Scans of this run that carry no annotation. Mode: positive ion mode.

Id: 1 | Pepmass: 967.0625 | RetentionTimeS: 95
922.016   100
923.000   31
209.049   20
923.996   15
107.967   13
721.810   12
922.146   12
58.999   11
541.884   11
532.782   11
732.845   10
736.794   10
854.736   10
948.824   8
836.812   6
928.526   6
927.768   5
END

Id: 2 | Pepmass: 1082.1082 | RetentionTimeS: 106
144.080   100
161.108   56
145.083   23
162.108   21
68.038   17
163.116   12
115.054   9
938.753   8
1015.827   8
924.018   8
887.841   8
141.059   7
1004.549   7
1021.938   6
921.999   5
END

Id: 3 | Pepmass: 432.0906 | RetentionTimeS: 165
136.062   100
97.030   26
139.040   20
185.095   7
119.036   7
339.235   6
235.116   6
188.927   5
313.198   5
334.829   5
277.000   5
262.982   5
302.901   5
306.904   5
373.142   5
292.933   5
325.090   5
185.162   5
END

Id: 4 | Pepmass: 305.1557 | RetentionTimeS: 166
305.159   100
221.031   12
98.098   12
154.940   11
259.168   11
144.936   10
211.022   10
262.914   10
121.100   10
134.020   10
178.138   9
152.952   9
254.166   9
222.875   9
98.975   9
134.059   9
160.062   9
263.153   9
END

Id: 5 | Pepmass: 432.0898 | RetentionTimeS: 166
136.059   100
139.040   55
167.015   22
248.986   20
295.866   20
262.121   20
162.917   20
300.978   18
173.088   17
419.045   17
201.042   16
173.124   16
211.025   15
163.027   15
126.129   15
311.840   15
134.057   14
201.123   13
END

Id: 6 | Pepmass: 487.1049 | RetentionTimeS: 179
255.047   100
256.049   22
211.057   16
257.050   11
349.173   8
255.122   6
193.019   5
255.170   5
273.105   5
214.928   5
169.102   4
244.040   4
320.311   4
429.119   4
254.871   4
173.085   4
210.912   4
452.199   4
END

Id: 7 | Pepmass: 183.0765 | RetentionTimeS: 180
101.949   100
116.969   25
158.947   20
95.969   19
119.090   19
117.037   18
97.970   18
159.969   18
136.028   17
141.026   17
116.941   16
126.967   16
113.033   15
118.940   15
130.060   15
143.996   15
137.968   15
127.023   14
END

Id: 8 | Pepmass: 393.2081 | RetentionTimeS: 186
393.210   100
149.020   12
259.931   8
244.211   7
213.031   7
251.921   7
285.289   7
349.070   7
97.064   7
391.205   7
202.107   6
250.074   6
161.104   6
277.056   6
277.096   6
282.111   6
305.236   6
313.001   6
END

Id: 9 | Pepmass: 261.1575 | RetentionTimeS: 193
160.074   100
170.059   30
161.079   18
95.087   16
143.069   12
144.073   12
130.116   12
181.991   11
119.085   11
129.111   10
144.046   10
158.095   10
131.088   10
162.078   10
98.062   9
247.115   9
113.074   9
142.067   9
END

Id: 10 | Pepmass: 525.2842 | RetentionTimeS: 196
525.287   100
167.046   13
311.865   12
383.166   12
431.827   11
188.115   11
227.102   10
135.117   9
263.131   9
338.173   9
360.976   8
409.413   8
437.125   8
171.065   8
321.173   8
279.124   8
416.162   7
445.138   7
END

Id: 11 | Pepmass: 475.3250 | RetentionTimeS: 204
475.329   100
456.220   9
231.956   9
211.089   8
257.116   8
203.104   8
185.100   8
146.115   7
117.100   7
318.959   7
339.984   7
174.032   7
331.752   6
181.075   6
216.120   6
223.062   6
163.078   6
416.239   6
END

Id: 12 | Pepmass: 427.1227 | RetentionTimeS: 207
427.125   100
397.105   10
266.077   10
188.119   9
383.073   9
254.007   9
414.102   8
270.949   8
157.018   8
201.124   7
310.903   7
248.045   7
135.066   7
226.006   7
319.026   7
349.015   7
101.953   6
111.081   6
END

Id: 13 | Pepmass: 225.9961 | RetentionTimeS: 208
146.071   100
147.078   89
225.996   21
143.066   10
189.023   9
100.955   8
122.055   8
213.984   8
105.059   8
131.065   8
100.934   7
107.053   7
124.850   7
116.974   7
165.097   7
204.089   7
148.087   7
179.005   7
END

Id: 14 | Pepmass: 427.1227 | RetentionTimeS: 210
427.122   100
188.118   15
383.072   12
414.097   10
252.007   9
412.095   9
382.062   8
385.067   8
147.116   8
318.067   7
176.062   7
347.195   7
174.105   6
241.080   6
324.101   6
116.069   6
254.008   6
130.060   6
END

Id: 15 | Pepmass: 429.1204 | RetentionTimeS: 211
427.124   100
429.121   92
152.054   16
189.123   15
385.068   14
188.114   13
412.103   13
382.054   11
252.012   11
319.890   10
414.098   10
399.076   10
254.010   9
167.103   9
211.989   9
187.106   8
323.023   8
124.053   8
END

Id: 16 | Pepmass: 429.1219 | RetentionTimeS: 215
429.122   100
427.123   87
188.119   34
175.110   24
413.106   23
411.096   21
427.224   19
330.900   16
210.987   15
359.243   15
179.965   15
198.993   15
290.025   14
120.082   13
363.028   13
270.029   13
309.108   13
146.088   12
END

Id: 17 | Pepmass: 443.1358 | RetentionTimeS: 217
443.139   100
441.142   78
300.147   18
232.927   18
231.075   18
189.132   17
257.164   17
125.986   17
121.107   17
143.121   17
362.240   17
185.073   16
319.143   16
393.484   16
183.008   15
287.100   15
441.233   15
244.031   14
END

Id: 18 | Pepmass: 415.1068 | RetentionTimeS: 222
174.100   100
415.104   52
413.108   50
334.185   38
304.057   29
188.119   29
175.110   26
335.197   23
160.089   22
400.088   18
150.062   17
338.147   17
339.037   17
213.222   17
248.926   17
256.107   17
263.143   17
189.132   16
END

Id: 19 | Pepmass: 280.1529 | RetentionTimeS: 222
175.038   100
193.049   24
176.039   21
126.105   18
119.048   15
194.052   14
170.025   13
124.075   11
165.020   9
151.063   9
252.946   9
147.045   8
209.956   8
265.019   8
176.931   8
144.084   8
105.067   7
250.014   7
END

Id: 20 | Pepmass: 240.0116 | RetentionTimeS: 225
146.071   100
161.095   54
224.987   45
226.987   34
240.015   33
133.061   26
160.087   20
145.058   17
223.983   16
152.068   13
160.988   13
144.070   13
147.070   13
130.885   13
182.900   13
227.989   13
231.090   12
162.920   12
END

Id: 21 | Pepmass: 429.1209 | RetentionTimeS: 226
188.117   100
429.123   97
427.123   54
189.125   38
348.201   13
173.094   12
254.017   10
319.177   9
199.012   9
160.093   9
190.113   9
249.957   8
349.206   8
272.994   8
182.056   8
415.119   8
227.093   7
135.008   7
END

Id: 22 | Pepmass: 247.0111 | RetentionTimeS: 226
247.012   100
237.996   75
223.980   70
199.040   60
225.984   44
200.043   41
227.154   35
238.999   33
185.025   28
145.101   25
241.004   25
230.990   24
224.985   24
226.985   22
178.080   21
211.982   20
184.027   19
193.042   19
END

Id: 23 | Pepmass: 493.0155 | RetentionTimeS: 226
493.015   100
491.020   85
252.057   17
91.081   16
252.000   16
284.943   15
181.088   15
477.996   15
130.051   15
179.072   15
311.900   14
257.129   14
481.011   14
366.121   14
425.039   14
442.999   14
490.260   13
210.107   13
END

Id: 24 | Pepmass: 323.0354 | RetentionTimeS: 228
114.067   100
209.974   38
151.061   38
207.975   22
242.020   21
115.070   19
183.037   13
150.052   12
137.045   12
237.021   10
142.985   9
221.087   9
229.016   9
118.004   8
166.024   8
112.047   8
129.055   8
137.028   8
END

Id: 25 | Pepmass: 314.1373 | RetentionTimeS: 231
175.038   100
193.048   41
119.050   15
176.042   11
101.949   10
135.052   9
194.053   9
153.034   8
105.036   8
136.974   8
245.067   8
131.058   8
147.045   8
175.075   8
193.085   7
254.922   7
178.045   7
224.903   7
END

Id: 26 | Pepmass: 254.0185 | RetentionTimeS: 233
254.018   100
206.047   94
207.045   67
238.996   44
237.998   41
174.101   32
223.991   22
239.996   21
167.091   21
199.031   17
246.004   15
159.079   14
252.012   13
247.002   13
245.005   12
200.048   11
211.976   10
198.031   10
END

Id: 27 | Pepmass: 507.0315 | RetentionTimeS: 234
507.033   100
505.027   48
252.006   17
254.007   15
413.086   14
426.116   14
188.117   13
348.227   13
144.096   11
177.119   10
321.130   10
268.031   10
504.851   10
163.118   9
241.070   9
321.915   9
497.948   9
255.007   9
END

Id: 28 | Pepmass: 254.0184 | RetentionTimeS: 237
254.019   100
246.005   30
206.050   26
247.007   22
237.998   21
239.002   21
252.012   18
207.049   17
225.987   15
240.997   14
245.004   13
231.991   13
191.031   11
223.993   11
211.981   10
226.988   10
199.045   8
230.993   8
END

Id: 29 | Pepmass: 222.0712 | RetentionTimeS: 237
202.133   100
188.117   57
200.048   54
222.068   49
174.101   43
160.097   40
207.047   39
206.050   32
214.055   31
145.075   28
209.973   28
161.093   25
187.107   24
212.981   23
173.091   21
202.073   21
166.086   20
147.081   19
END

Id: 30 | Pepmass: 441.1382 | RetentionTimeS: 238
441.139   100
202.134   70
188.115   33
203.142   26
201.128   12
184.068   11
160.083   11
439.300   11
426.120   10
189.116   10
347.198   10
164.037   10
259.951   10
308.958   9
232.029   9
317.007   9
332.191   9
90.975   9
END

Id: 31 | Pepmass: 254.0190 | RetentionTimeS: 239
254.018   100
238.997   49
246.004   33
245.003   29
206.048   26
241.001   22
207.049   20
237.999   19
240.001   16
191.028   15
231.995   15
247.006   15
199.035   12
177.030   11
203.135   10
230.981   10
159.083   10
164.007   10
END

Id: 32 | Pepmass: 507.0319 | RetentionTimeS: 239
507.035   100
505.038   39
461.976   11
421.461   10
235.107   10
357.423   10
254.023   9
475.319   9
415.046   9
344.383   9
268.014   8
293.134   8
209.072   8
217.105   8
281.958   8
195.129   8
257.154   8
274.980   8
END

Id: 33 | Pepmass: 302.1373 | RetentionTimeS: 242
129.070   100
237.083   96
259.060   95
147.086   92
207.103   92
224.070   92
112.992   89
139.052   88
251.953   88
158.997   86
219.038   86
105.073   85
156.025   85
160.020   84
173.051   84
223.086   84
169.100   82
211.031   82
END

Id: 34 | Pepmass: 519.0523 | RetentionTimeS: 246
519.051   100
439.137   45
327.009   43
168.976   42
188.976   42
425.114   41
235.171   40
345.162   39
440.116   39
399.106   38
305.995   37
415.188   37
311.173   36
337.153   36
455.153   36
188.116   35
252.108   35
310.040   35
END

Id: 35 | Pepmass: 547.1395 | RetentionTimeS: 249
197.040   100
341.066   37
547.140   29
359.069   17
502.159   14
253.117   14
442.118   14
295.209   13
115.059   13
239.067   13
269.180   13
109.066   12
316.001   12
360.916   12
482.190   12
104.963   12
198.040   12
232.078   12
END

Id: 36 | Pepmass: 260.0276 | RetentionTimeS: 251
253.009   100
245.008   74
214.058   63
260.027   60
246.006   53
127.034   50
254.014   47
252.013   47
238.996   42
185.025   36
199.116   33
238.003   30
170.061   29
139.997   29
147.987   29
216.979   29
152.114   28
207.051   28
END

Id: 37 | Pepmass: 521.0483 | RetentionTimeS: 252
521.049   100
519.053   37
477.008   19
256.960   16
484.133   16
254.128   15
115.037   15
123.071   15
178.960   15
203.107   14
217.083   14
424.460   14
333.058   13
255.033   13
406.198   13
519.303   13
198.965   13
344.937   13
END

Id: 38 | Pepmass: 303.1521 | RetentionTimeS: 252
238.110   100
181.095   88
183.083   88
258.154   88
151.049   81
187.074   81
219.970   81
226.907   77
245.067   77
255.125   77
167.088   76
297.086   76
143.004   75
184.086   75
259.117   75
109.035   74
227.116   74
262.937   74
END

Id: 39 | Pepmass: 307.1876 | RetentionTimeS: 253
109.101   100
98.977   34
305.163   32
111.079   31
109.066   28
177.091   22
93.070   21
207.074   21
137.061   20
238.086   20
228.920   19
105.950   19
122.075   19
127.032   19
133.110   18
259.114   18
132.092   18
135.048   17
END

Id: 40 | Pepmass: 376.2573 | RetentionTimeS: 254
376.260   100
358.246   52
262.193   17
264.171   13
192.077   12
292.102   11
244.183   9
150.106   9
229.059   9
240.009   9
163.122   8
207.140   8
259.128   8
179.118   8
151.109   8
206.136   8
359.249   8
184.075   8
END

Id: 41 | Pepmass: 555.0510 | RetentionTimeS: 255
228.013   100
195.032   66
190.983   60
238.984   56
229.019   40
197.046   36
231.017   29
553.282   26
127.088   22
96.084   21
133.031   21
142.940   21
137.046   20
198.939   20
207.011   20
219.012   20
363.074   19
280.236   19
END

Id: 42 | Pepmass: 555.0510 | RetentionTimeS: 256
129.054   100
229.021   83
228.017   60
195.033   57
238.986   54
127.040   47
295.025   45
190.981   40
207.013   33
111.049   31
197.039   30
142.942   29
116.986   27
101.009   26
172.979   26
152.107   26
306.988   26
444.013   25
END

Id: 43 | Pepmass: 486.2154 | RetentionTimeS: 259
486.216   100
154.077   19
274.891   18
352.216   17
351.007   16
228.105   15
170.093   15
391.080   15
363.229   14
439.454   14
140.920   14
146.124   14
203.104   14
206.922   14
241.154   13
121.103   13
203.045   13
263.131   13
END

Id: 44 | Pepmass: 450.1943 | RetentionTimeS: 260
374.196   100
450.196   53
375.196   26
252.054   23
447.293   22
400.235   20
374.239   20
104.031   19
248.901   18
173.137   18
368.070   18
328.201   17
330.208   17
123.042   17
250.130   17
264.061   16
125.094   16
271.067   16
END

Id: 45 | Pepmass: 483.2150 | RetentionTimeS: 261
483.218   100
363.024   22
170.105   20
221.081   20
481.286   20
119.092   19
266.197   19
120.080   18
308.143   17
318.923   17
353.083   17
173.077   16
273.981   16
185.106   16
250.905   16
279.104   16
273.112   16
354.423   16
END

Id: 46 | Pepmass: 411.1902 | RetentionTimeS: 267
245.128   100
263.141   79
411.192   63
208.096   48
246.132   43
183.118   30
188.080   27
97.079   25
214.066   24
214.092   23
249.175   22
199.091   22
339.100   22
95.092   21
247.081   21
204.104   20
187.150   20
369.155   20
END

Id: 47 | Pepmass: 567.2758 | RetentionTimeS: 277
567.281   100
565.350   18
565.249   17
223.089   11
253.079   11
222.065   11
354.064   11
120.993   11
240.015   10
137.044   10
400.208   10
123.082   10
176.033   10
520.143   10
418.145   10
195.160   9
227.141   9
257.068   9
END

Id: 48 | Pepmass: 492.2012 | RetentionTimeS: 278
492.203   100
380.087   13
319.193   10
155.101   10
291.107   10
288.924   9
292.909   9
344.080   9
308.095   9
375.056   9
216.946   9
359.050   9
117.068   8
270.956   8
280.236   8
340.174   8
290.913   8
472.259   8
END

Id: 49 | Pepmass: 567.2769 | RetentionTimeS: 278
567.280   100
234.964   13
345.111   13
216.115   13
169.097   12
253.104   12
393.705   12
255.224   12
407.250   12
366.209   12
349.119   12
158.959   11
369.209   11
334.003   11
433.069   11
124.084   11
429.144   11
296.089   10
END

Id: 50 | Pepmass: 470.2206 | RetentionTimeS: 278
470.221   100
468.193   11
339.070   8
234.107   8
238.105   8
246.046   8
148.991   8
273.889   8
268.090   8
209.150   8
125.021   8
401.220   8
217.134   8
263.079   8
387.185   8
412.172   8
423.162   7
238.931   7
END

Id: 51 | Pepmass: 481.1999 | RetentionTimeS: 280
359.229   100
481.200   81
433.179   66
360.232   23
463.189   17
434.188   11
464.192   9
104.970   9
122.979   8
136.997   4
435.181   4
320.122   3
341.221   3
449.176   3
451.181   3
463.252   3
167.030   3
288.745   3
END

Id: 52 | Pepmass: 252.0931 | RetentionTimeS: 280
104.969   100
168.929   45
102.954   42
122.978   37
137.966   32
176.059   30
187.053   30
106.946   28
143.059   28
117.072   27
174.939   25
200.050   24
118.002   24
148.991   24
118.086   23
172.980   23
159.990   23
188.093   23
END

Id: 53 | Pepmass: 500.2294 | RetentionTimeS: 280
500.232   100
211.047   18
183.132   17
391.072   16
327.125   15
228.009   14
269.046   14
346.194   14
465.234   14
184.081   14
214.917   13
224.146   13
241.160   13
197.131   13
252.051   13
252.095   13
290.136   13
268.126   12
END

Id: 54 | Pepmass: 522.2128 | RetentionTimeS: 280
522.209   100
354.198   10
500.150   10
499.166   9
206.024   9
371.024   9
340.083   9
205.040   8
393.267   8
274.228   8
520.320   8
173.017   8
241.101   8
135.041   8
204.033   8
322.080   8
393.148   8
261.075   8
END

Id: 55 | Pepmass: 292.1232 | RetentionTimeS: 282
244.130   100
253.136   43
131.000   24
262.142   21
119.080   16
208.063   16
235.129   15
161.102   13
208.091   12
113.988   12
156.033   12
144.048   11
177.011   11
234.110   11
215.128   10
105.073   10
179.063   10
225.088   10
END

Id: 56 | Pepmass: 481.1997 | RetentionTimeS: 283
481.200   100
359.227   92
433.177   91
360.231   27
463.190   17
338.254   12
434.179   12
412.286   9
337.249   7
319.238   7
341.222   7
464.190   6
435.187   6
430.299   5
173.062   5
188.050   5
334.181   5
104.971   5
END

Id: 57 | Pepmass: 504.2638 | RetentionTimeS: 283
504.264   100
502.233   32
501.235   19
391.177   12
391.119   12
502.351   12
237.064   11
348.907   11
359.016   11
373.081   11
161.081   10
393.121   10
436.235   10
431.203   10
190.075   9
453.338   9
299.114   9
294.933   9
END

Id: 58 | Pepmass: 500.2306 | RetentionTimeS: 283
500.232   100
381.211   17
253.101   13
199.105   12
366.171   12
313.170   11
401.076   11
453.207   11
372.094   11
417.177   11
173.921   10
281.113   10
328.021   10
136.118   10
200.055   10
263.057   10
394.009   10
158.964   10
END

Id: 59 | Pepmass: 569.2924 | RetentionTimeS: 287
569.292   100
184.070   27
567.278   25
315.658   12
232.069   11
322.948   11
283.122   10
270.193   10
366.209   10
153.068   10
160.100   10
229.032   10
347.092   10
152.087   10
457.203   10
464.140   9
151.039   9
203.144   9
END

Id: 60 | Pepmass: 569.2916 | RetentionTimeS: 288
569.295   100
184.076   23
104.107   18
567.303   8
478.160   8
471.227   8
135.115   7
484.238   7
275.066   7
343.110   7
455.187   7
114.109   7
389.205   6
525.261   6
105.116   6
277.096   6
331.096   6
267.042   6
END

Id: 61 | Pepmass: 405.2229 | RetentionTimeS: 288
405.227   100
225.118   87
362.281   80
163.113   74
195.073   59
311.120   59
165.092   50
363.279   50
153.051   47
152.078   47
109.105   46
227.058   46
180.024   45
336.182   45
283.109   45
285.232   43
224.080   42
292.079   42
END

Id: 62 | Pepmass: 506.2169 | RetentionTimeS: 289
506.216   100
503.280   16
504.286   14
290.069   11
144.086   11
101.097   10
208.063   10
247.212   10
320.168   10
362.430   9
436.143   9
503.188   9
274.904   9
372.182   9
210.058   9
221.043   9
439.216   9
110.978   8
END

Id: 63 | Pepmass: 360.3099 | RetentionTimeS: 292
296.293   100
297.294   20
298.299   11
121.109   8
158.967   8
128.064   8
247.970   8
120.084   7
285.208   7
315.142   7
200.949   7
219.094   7
118.049   7
150.057   6
181.083   6
238.055   6
268.987   6
315.305   6
END

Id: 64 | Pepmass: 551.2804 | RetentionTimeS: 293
551.282   100
349.160   12
300.140   12
270.010   12
549.270   11
245.158   10
501.174   10
534.348   10
113.057   9
261.890   9
348.086   9
490.375   9
184.077   9
251.041   9
404.143   9
445.251   9
222.148   9
293.097   8
END

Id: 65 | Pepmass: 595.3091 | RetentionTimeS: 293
595.310   100
593.297   33
393.196   19
328.927   17
286.033   17
327.950   16
171.059   16
383.092   15
145.060   15
521.160   14
347.229   14
359.224   14
357.096   14
386.160   14
409.172   14
256.029   14
373.070   14
121.100   13
END

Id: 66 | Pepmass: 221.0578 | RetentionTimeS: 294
170.059   100
115.055   21
142.062   14
171.062   14
208.005   14
197.014   11
123.082   10
151.051   10
134.942   9
176.012   9
178.997   9
159.110   9
189.039   8
158.000   8
160.980   8
203.002   8
215.019   8
173.135   8
END

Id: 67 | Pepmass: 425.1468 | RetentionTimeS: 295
224.068   100
225.068   24
170.059   23
242.078   17
259.047   12
368.114   8
276.060   7
241.106   7
258.041   7
277.070   6
397.195   6
386.136   6
195.057   6
189.053   5
223.050   5
369.132   5
393.227   5
342.167   5
END

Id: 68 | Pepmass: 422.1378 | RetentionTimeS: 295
224.067   100
258.044   28
242.078   19
240.032   18
221.058   16
420.202   14
170.060   12
405.229   12
276.063   11
420.275   11
308.081   10
115.057   10
368.177   9
302.219   8
281.072   7
223.165   7
238.098   7
247.090   7
END

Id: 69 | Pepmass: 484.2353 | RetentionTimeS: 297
484.237   100
374.124   9
246.058   7
347.123   7
433.184   5
241.086   5
199.906   5
265.074   5
286.908   5
327.402   5
371.211   4
139.116   4
225.157   4
300.161   4
360.232   4
370.207   4
155.039   4
242.085   4
END

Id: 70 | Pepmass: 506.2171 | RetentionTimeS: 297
506.217   100
202.091   12
188.032   10
376.257   9
478.173   7
91.051   6
335.667   6
392.198   6
303.123   6
115.046   6
319.019   6
203.088   6
385.249   6
180.090   5
296.143   5
306.033   5
503.188   5
277.152   5
END

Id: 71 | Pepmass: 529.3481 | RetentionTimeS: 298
529.351   100
494.352   31
527.273   31
275.196   25
361.232   25
293.066   23
512.365   22
151.112   20
511.336   20
380.238   20
445.294   19
317.078   19
184.068   19
277.215   19
139.038   18
250.184   18
467.287   18
489.164   18
END

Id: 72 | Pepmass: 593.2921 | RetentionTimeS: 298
593.290   100
225.055   15
185.071   15
283.018   15
297.134   14
549.182   13
420.983   12
169.103   12
429.989   12
448.103   12
389.193   12
221.049   11
329.180   11
415.058   11
127.110   11
179.045   11
429.041   11
529.361   11
END

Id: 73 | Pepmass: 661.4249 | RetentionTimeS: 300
661.432   100
510.187   21
431.096   19
147.083   16
109.064   16
113.059   16
389.228   15
405.998   15
151.073   15
251.073   15
296.908   15
233.131   15
327.009   15
380.176   15
341.277   14
463.329   14
631.194   14
317.255   13
END

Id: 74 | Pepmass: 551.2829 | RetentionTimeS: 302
551.284   100
184.073   13
536.351   12
454.279   11
104.108   11
518.347   8
293.136   8
185.076   8
389.232   8
234.080   7
495.208   7
241.101   7
342.071   7
109.103   7
440.305   7
502.159   7
137.097   6
169.123   6
END

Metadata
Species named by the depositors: Scleractinia
MS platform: maXis
Preparation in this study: Scrapings from ARMS units extracted and analysed by LC-MS/MS on a Bruker maXis qTOF.
Sample: method: maXis qTOF LC-MS; material: ARMS unit scrapings; setting: coral reef with pH gradient, Papua New Guinea
Data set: Papua New Guinea pH gradient ARMS
Keywords: marine, coral, ARMS
